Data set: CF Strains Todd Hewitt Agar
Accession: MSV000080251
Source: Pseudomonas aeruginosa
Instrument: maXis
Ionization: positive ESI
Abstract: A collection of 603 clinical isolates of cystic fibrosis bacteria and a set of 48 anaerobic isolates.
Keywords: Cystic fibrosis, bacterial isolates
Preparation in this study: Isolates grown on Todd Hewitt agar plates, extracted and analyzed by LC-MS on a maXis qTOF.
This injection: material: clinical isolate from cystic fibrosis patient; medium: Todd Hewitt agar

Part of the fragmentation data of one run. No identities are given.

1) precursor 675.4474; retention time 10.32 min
main peaks (above 10% of base peak): m/z 675.445, 673.523, 177.118, 618.582, 360.776, 293.216, 242.846, 117.090, 175.033, 481.351, 161.089, 549.485, 253.148, 562.808, 206.133, 468.205, 421.268, 207.125, 349.232, 429.286, 282.301, 336.807

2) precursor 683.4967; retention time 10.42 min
main peaks (above 10% of base peak): m/z 519.366, 683.500, 306.134, 176.067, 626.415, 391.279, 392.281, 262.140, 304.120, 515.340, 470.350, 668.479, 655.437, 80.950, 172.954, 422.264, 665.455, 679.456, 519.301, 229.139, 397.139, 506.967

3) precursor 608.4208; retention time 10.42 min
main peaks (above 10% of base peak): m/z 608.423, 605.395, 200.952, 282.280, 606.467, 606.403, 299.305, 134.026, 225.069, 606.646, 81.083, 130.162, 207.060, 179.030, 480.319, 566.579, 181.084, 252.879, 99.078, 237.112, 565.576, 233.909

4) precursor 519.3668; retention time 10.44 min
main peaks (above 10% of base peak): m/z 519.367, 176.065, 517.421, 407.239, 251.049, 307.115, 97.100, 517.835, 250.886, 191.114, 256.923, 199.122, 345.111, 127.072, 465.303, 139.174, 363.166, 408.248, 471.317, 226.962, 310.835, 413.265

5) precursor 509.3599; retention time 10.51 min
main peaks (above 10% of base peak): m/z 509.361, 397.237, 304.987, 393.344, 283.023, 344.372, 176.064, 385.221, 189.102, 217.142, 253.104, 184.896, 135.001, 418.669, 283.265, 95.096, 107.968
other peaks (below 10%): m/z 400.282, 121.106, 486.314, 287.168, 373.152

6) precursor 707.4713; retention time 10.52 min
main peaks (above 10% of base peak): m/z 707.468, 705.454, 704.457, 663.438, 646.466, 175.032, 624.482, 704.975, 117.093, 175.133, 249.916, 216.923, 496.268, 595.330, 551.324, 184.896, 574.665, 231.065, 336.918, 485.188, 175.957, 290.150

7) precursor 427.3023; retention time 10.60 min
main peaks (above 10% of base peak): m/z 427.301, 425.357, 226.952, 158.968, 425.284, 174.051, 296.305, 163.053, 230.978, 280.221, 353.029, 400.227, 351.216, 357.935, 177.048, 90.976, 284.822, 242.115, 256.977, 264.126, 143.059, 371.353

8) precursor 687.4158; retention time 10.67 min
main peaks (above 10% of base peak): m/z 687.411, 685.439
other peaks (below 10%): m/z 550.493, 175.138, 496.343, 678.502, 645.369, 288.990, 423.270, 492.365, 139.071, 226.957, 248.978, 218.924, 396.018, 516.528, 603.453, 646.355, 469.337, 194.786, 559.075, 685.359

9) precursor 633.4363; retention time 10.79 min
main peaks (above 10% of base peak): m/z 633.437, 631.403, 158.964, 521.302, 523.348, 168.071, 585.406, 293.874, 252.886, 547.615, 595.763, 98.976, 246.856, 209.076, 281.190, 410.989, 284.809, 497.852, 310.236, 577.370, 490.282, 162.050

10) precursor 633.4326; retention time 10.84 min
main peaks (above 10% of base peak): m/z 633.432, 521.311, 523.318
other peaks (below 10%): m/z 80.950, 631.389, 169.015, 90.978, 129.055, 334.970, 211.031, 524.319, 228.934, 440.070, 175.032, 176.065, 397.126, 421.235, 372.822, 403.247, 197.982, 411.195, 210.051

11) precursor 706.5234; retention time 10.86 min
main peaks (above 10% of base peak): m/z 706.525, 594.400, 482.282, 551.327, 87.045, 607.387, 704.966, 162.046, 186.126, 595.403, 701.507, 704.462, 703.501, 549.495, 174.053, 383.157, 185.111, 703.436, 392.296, 497.303, 337.924, 369.800

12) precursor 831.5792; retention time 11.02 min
main peaks (above 10% of base peak): m/z 831.590, 87.045, 226.956, 829.581, 229.138, 400.267, 691.521, 770.572, 479.875, 828.574, 289.160, 117.089, 261.165, 234.177, 352.171, 611.396, 157.107, 193.087, 359.211, 174.046, 355.124, 652.905

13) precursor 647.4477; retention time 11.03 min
main peaks (above 10% of base peak): m/z 647.451, 211.059, 535.317, 193.051, 645.485, 229.071, 286.144
other peaks (below 10%): m/z 149.061, 475.286, 304.156, 434.289, 378.228, 588.422, 537.349, 211.110, 442.238, 218.921, 500.133, 165.064, 287.145, 445.459, 273.881

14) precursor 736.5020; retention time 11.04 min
main peaks (above 10% of base peak): m/z 736.500, 734.507, 647.429, 226.950, 733.549, 733.486, 237.074, 239.086, 291.212, 280.294, 648.428, 732.532, 404.294, 412.828, 633.430, 704.999, 714.947, 211.147, 439.142, 460.875, 462.297, 733.984

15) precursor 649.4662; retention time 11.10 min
main peaks (above 10% of base peak): m/z 647.450, 649.462, 537.345, 535.325, 589.446, 158.963, 213.078, 646.493, 304.156, 477.313, 378.221, 599.436
other peaks (below 10%): m/z 582.867, 104.998, 247.137, 235.053, 286.143, 475.304, 537.429, 167.076, 465.456, 647.526

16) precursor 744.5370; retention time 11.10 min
main peaks (above 10% of base peak): m/z 744.534, 700.409, 742.522, 633.422, 687.479, 702.427, 216.924, 207.137, 198.965, 249.181, 576.411, 574.399, 645.365, 649.414, 134.016, 308.155, 476.909, 382.040, 269.239, 420.240, 269.934, 232.130

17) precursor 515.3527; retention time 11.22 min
main peaks (above 10% of base peak): m/z 515.356, 176.067, 472.299, 256.277, 269.158, 186.843, 252.869, 158.961, 394.067, 229.235, 246.147, 256.964, 180.958, 345.949, 415.807, 91.022, 175.041, 513.424, 513.564, 107.968, 470.312, 242.843

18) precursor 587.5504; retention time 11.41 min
main peaks (above 10% of base peak): m/z 587.551, 176.066, 216.923
other peaks (below 10%): m/z 178.047, 124.093, 184.889, 209.079, 371.178, 174.048, 520.141, 82.948, 553.357, 158.967, 160.046, 80.949, 430.050, 135.006, 190.900, 200.955, 226.951, 374.164, 403.280

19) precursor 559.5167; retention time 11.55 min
main peaks (above 10% of base peak): m/z 559.514, 158.960, 557.441, 515.312, 449.295, 162.050, 216.921, 226.950, 116.992, 557.487, 161.028, 131.908, 258.883, 188.990, 90.885, 172.022, 131.160, 227.960, 325.205, 134.999, 198.956, 232.894

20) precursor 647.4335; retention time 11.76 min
main peaks (above 10% of base peak): m/z 608.417, 647.427, 609.422, 645.418, 402.939, 527.988, 284.167, 585.398, 583.087, 610.413, 149.093, 645.491, 221.189, 295.327, 520.646, 645.450, 209.207, 338.238, 216.919, 90.978, 613.938, 173.175

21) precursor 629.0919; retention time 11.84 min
main peaks (above 10% of base peak): m/z 586.440, 530.372, 629.084, 474.311, 587.437, 215.149, 226.949, 531.381, 216.148, 258.209, 157.077, 360.845, 389.256, 313.694, 525.354, 286.963, 265.197, 74.060, 270.974, 310.026, 158.963, 494.340

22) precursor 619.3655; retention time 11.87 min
main peaks (above 10% of base peak): m/z 619.365, 617.386, 594.070, 573.354, 335.273, 411.363, 158.961, 487.832, 603.399, 617.451, 616.576, 176.070, 322.179, 148.032, 210.047, 467.810, 405.169, 243.944, 617.500, 226.953, 504.990, 286.021

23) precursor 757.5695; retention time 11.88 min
main peaks (above 10% of base peak): m/z 757.569, 216.922, 226.951, 215.147, 175.138, 268.962, 645.442, 464.347, 105.929, 177.067, 360.682, 474.269, 314.215, 525.212, 229.232, 554.985, 299.070, 379.884, 416.971, 479.096, 134.026, 220.082

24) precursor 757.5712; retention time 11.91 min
main peaks (above 10% of base peak): m/z 757.572, 226.954, 646.434, 645.443, 216.921, 87.044, 166.093, 515.382, 199.139
other peaks (below 10%): m/z 706.813, 355.120, 306.205, 487.816, 218.919, 362.917, 472.946, 267.085, 459.912, 312.035, 420.955, 438.909, 369.808

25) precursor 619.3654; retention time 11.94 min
main peaks (above 10% of base peak): m/z 619.365, 617.465, 573.354, 202.103, 511.327, 176.078, 531.310, 617.398, 489.405, 184.883, 550.973, 162.051, 351.241, 435.844, 575.175, 560.100, 228.961, 245.087, 563.365, 616.564, 199.133, 309.329

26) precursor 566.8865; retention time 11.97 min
main peaks (above 10% of base peak): m/z 226.951, 327.341, 362.921, 310.314, 218.927, 430.907, 176.067, 252.882, 118.093, 255.898, 280.930, 295.057, 439.187, 565.058, 517.902, 246.915, 299.309, 323.944, 302.013, 524.933
other peaks (below 10%): m/z 156.017, 294.936

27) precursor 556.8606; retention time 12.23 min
main peaks (above 10% of base peak): m/z 158.020, 158.965, 216.928, 107.966, 553.473, 266.704, 553.829, 554.386, 339.059, 281.307, 492.494, 343.105, 554.840, 226.963, 554.884, 135.004, 140.069, 230.033, 123.081, 475.010, 343.042, 469.295

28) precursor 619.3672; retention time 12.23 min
main peaks (above 10% of base peak): m/z 619.368, 616.590, 226.953, 218.919, 573.354, 216.927, 466.303, 120.984, 149.096, 155.142, 262.027, 615.552, 242.846, 158.963, 433.963, 80.950, 404.954, 90.976, 217.105, 318.994, 582.869, 617.477

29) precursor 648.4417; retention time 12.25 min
main peaks (above 10% of base peak): m/z 226.954, 648.437, 216.919, 646.486, 473.301, 437.270, 243.937, 117.090, 372.996, 215.138, 345.998, 313.701, 109.099, 284.823, 285.118, 166.113, 587.520, 242.919, 242.280, 253.111, 227.931, 523.369

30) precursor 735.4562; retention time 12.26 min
main peaks (above 10% of base peak): m/z 226.951, 735.454, 733.545, 90.982, 79.057, 270.978, 374.987, 176.074, 359.985, 176.045, 158.965, 184.981, 216.982, 362.926, 669.859, 227.979, 231.006, 591.419, 164.019, 284.812, 302.224, 515.933
